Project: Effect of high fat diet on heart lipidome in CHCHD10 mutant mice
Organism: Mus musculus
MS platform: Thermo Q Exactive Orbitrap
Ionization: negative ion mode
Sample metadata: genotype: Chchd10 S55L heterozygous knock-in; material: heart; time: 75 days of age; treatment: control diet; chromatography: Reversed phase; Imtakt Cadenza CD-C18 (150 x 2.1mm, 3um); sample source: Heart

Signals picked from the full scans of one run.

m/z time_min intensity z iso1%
984.6256 20.87 2.3e5 1 50
807.6099 20.87 2.2e5 - -
840.6571 20.87 1.3e5 1 58
983.6117 20.87 1.2e5 - -
1029.6044 20.87 7.7e4 1 62
816.5927 20.87 6.5e4 - -
782.6004 20.89 2.6e5 - -
1035.6240 20.89 1.2e5 1 61
870.6664 20.89 8.8e4 1 68
779.3937 20.89 6.1e4 - -
761.5935 20.89 6.0e4 - -
1040.7281 20.91 4.5e4 - -
818.5747 20.91 4.5e4 - -
612.5581 20.93 3.2e5 1 41
629.5484 20.93 2.0e5 1 39
1163.7510 20.93 1.8e5 1 63
933.6299 20.93 1.6e5 1 59
906.6097 20.93 1.0e5 1 42
792.5930 20.93 1.0e5 1 35
839.5576 20.93 1.0e5 - -
957.6054 20.93 8.3e4 1 54
890.5515 20.93 6.5e4 - -
1001.6152 20.93 5.4e4 - -
1000.6077 20.93 4.8e4 - -
822.5659 20.95 2.3e5 1 52
954.6444 20.95 7.1e4 1 52
1052.6133 20.95 6.1e4 1 85
974.5946 20.95 5.0e4 - -
817.5742 20.95 4.7e4 - -
903.6480 20.95 4.7e4 1 70
845.6575 20.99 1.1e5 - -
900.5969 20.99 7.1e4 - -
959.6458 20.99 5.7e4 - -
1061.6399 20.99 5.6e4 - -
1031.7333 20.99 5.3e4 1 90
1011.6440 20.99 4.6e4 - -
769.6243 21.01 2.5e5 1 52
749.5948 21.01 1.2e5 1 48
1211.7490 21.01 9.7e4 1 67
614.5289 21.03 2.7e5 1 37
848.6181 21.03 2.1e5 1 48
775.6067 21.03 1.2e5 1 61
798.6032 21.04 6.0e5 1 50
737.5950 21.04 4.6e5 1 49
835.5829 21.04 8.8e4 - -
889.5697 21.04 6.8e4 - -
692.5447 21.04 6.3e4 - -
946.6942 21.04 5.6e4 - -
907.6947 21.06 1.9e5 1 59
673.5741 21.06 1.5e5 1 41
872.5803 21.06 1.3e5 1 49
1215.7835 21.06 1.1e5 1 81
866.5925 21.06 1.1e5 1 60
830.5437 21.06 7.3e4 - -
809.5704 21.06 6.9e4 - -
646.5557 21.06 6.7e4 - -
756.5890 21.08 5.1e5 1 52
857.5671 21.08 2.5e5 1 48
882.5459 21.08 1.2e5 1 33
908.5622 21.08 1.1e5 1 58
693.5794 21.08 1.0e5 1 53
726.5818 21.08 1.0e5 1 50
824.5767 21.08 6.4e4 - -
826.6056 21.08 5.2e4 - -
976.5500 21.08 5.0e4 - -
856.5499 21.08 4.4e4 - -
840.5755 21.10 4.4e5 1 52
814.5591 21.10 3.8e5 1 42
1004.7267 21.10 2.0e5 1 55
831.5522 21.10 2.0e5 1 44
656.5848 21.10 1.9e5 1 38
563.5518 21.10 1.9e5 1 41
676.5893 21.10 1.7e5 1 40
743.6084 21.10 1.6e5 - -
1463.9598 21.10 1.1e5 1 81
925.5535 21.10 7.1e4 - -
903.7613 21.10 6.0e4 1 84
609.1645 21.10 5.3e4 - -
836.5857 21.10 5.0e4 - -
898.5286 21.10 4.9e4 1 84
759.5483 21.10 4.8e4 - -
1012.6558 21.10 4.6e4 - -
940.5679 21.10 4.4e4 - -
928.6819 21.12 1.8e5 - -
653.5846 21.12 1.8e5 1 31
1180.7949 21.12 1.8e5 1 72
742.5757 21.12 1.4e5 1 43
875.7301 21.12 1.1e5 1 51
889.7446 21.12 8.2e4 1 55
995.6641 21.12 8.1e4 1 51
709.5519 21.12 7.2e4 1 47
691.4645 21.12 6.4e4 1 49
741.5577 21.12 5.8e4 - -
896.6772 21.12 5.0e4 - -
844.6465 21.14 3.7e5 - -
922.6604 21.14 1.8e5 1 73
750.6369 21.14 1.2e5 1 42
865.5708 21.14 8.7e4 - -
944.6678 21.14 8.4e4 1 47
890.5914 21.14 8.2e4 1 70
659.5553 21.14 5.8e4 - -
1164.0875 21.14 4.5e4 - -
871.6626 21.16 4.9e5 1 50
640.5447 21.16 3.6e5 - -
848.5829 21.16 1.6e5 1 42
939.6808 21.16 9.8e4 - -
718.5633 21.16 7.0e4 - -
990.6487 21.16 6.6e4 - -
916.5682 21.16 5.2e4 1 67
925.7354 21.16 5.1e4 1 90
843.5926 21.18 4.6e4 - -
871.6940 21.20 5.8e5 1 58
850.6655 21.20 1.9e5 1 52
918.6538 21.20 6.9e4 - -
716.5608 21.20 4.7e4 - -
901.6639 21.22 1.9e5 1 49
951.7511 21.22 1.4e5 1 52
924.6706 21.22 8.3e4 - -
896.6438 21.24 3.9e5 1 71
877.7049 21.24 2.8e5 1 54
856.6235 21.24 2.8e5 1 58
988.6120 21.24 8.1e4 1 35
719.5649 21.24 6.7e4 - -
947.6452 21.26 1.7e5 1 58
920.6265 21.26 1.3e5 1 58
950.7389 21.26 8.6e4 - -
782.6517 21.26 7.1e4 1 76
1015.6307 21.26 6.8e4 - -
964.6367 21.26 4.9e4 1 89
993.6080 21.26 4.6e4 1 69
1117.6281 21.26 4.4e4 - -
930.6541 21.28 5.7e5 1 47
998.6419 21.28 2.0e5 1 59
975.6354 21.28 1.2e5 1 49
986.7561 21.28 1.1e5 1 82
1066.6275 21.28 1.0e5 1 46
969.7441 21.28 5.8e4 1 71
1032.6170 21.28 5.4e4 - -
686.5767 21.28 5.3e4 - -
959.6575 21.28 5.3e4 1 75
1039.6120 21.28 5.0e4 - -
946.6316 21.28 4.4e4 - -
981.6521 21.30 5.8e5 1 53
785.6497 21.30 4.9e5 1 50
903.6356 21.30 2.8e5 1 54
929.6379 21.30 1.9e5 - -
1049.6398 21.30 1.6e5 1 59
1165.7678 21.30 1.2e5 - -
977.7663 21.30 1.0e5 1 65
997.6278 21.30 9.3e4 - -
211.4218 21.30 7.0e4 - -
703.5693 21.30 6.7e4 - -
675.6667 21.30 6.2e4 - -
1043.6247 21.30 5.2e4 1 100
1054.7454 21.30 4.4e4 - -
782.6079 21.32 3.0e5 1 46
717.6008 21.32 1.1e5 1 45
971.6217 21.32 1.1e5 1 64
922.6980 21.32 9.7e4 - -
1055.7358 21.32 8.4e4 1 64
726.6276 21.32 8.1e4 1 47
811.6251 21.32 6.0e4 - -
700.6108 21.32 5.6e4 - -
1125.8615 21.32 5.4e4 - -
966.7265 21.34 1.4e5 1 57
949.7367 21.34 1.2e5 - -
975.7519 21.34 1.0e5 1 70
706.5284 21.34 9.8e4 1 54
473.2832 21.34 9.5e4 1 39
771.3976 21.34 7.8e4 - -
994.7569 21.34 7.7e4 1 46
254.0648 21.34 7.5e4 - -
716.5975 21.34 6.2e4 - -
769.3959 21.34 5.5e4 - -
965.7221 21.34 5.4e4 - -
570.9023 21.34 5.1e4 - -
297.1532 21.36 2.8e5 - -
893.6681 21.36 2.3e5 1 69
769.3535 21.36 2.0e5 1 24
265.1482 21.36 1.5e5 - -
874.5968 21.36 1.4e5 1 50
679.5088 21.36 1.3e5 1 38
744.6209 21.36 5.6e4 - -
629.4928 21.36 4.6e4 - -
770.3979 21.36 4.6e4 - -
942.5850 21.36 4.5e4 - -
655.5090 21.38 1.6e5 1 51
962.6898 21.38 9.7e4 1 63
601.8965 21.38 7.6e4 - -
665.5378 21.38 6.0e4 - -
768.3987 21.38 5.5e4 - -
378.1539 21.38 4.5e4 - -
682.5300 21.40 1.2e5 1 60
992.7426 21.40 8.5e4 1 66
795.4139 21.40 8.1e4 1 76
271.0550 21.40 7.1e4 - -
896.6811 21.40 6.3e4 1 48
600.8972 21.40 6.3e4 - -
791.4132 21.40 5.4e4 - -
810.6180 21.40 5.0e4 - -
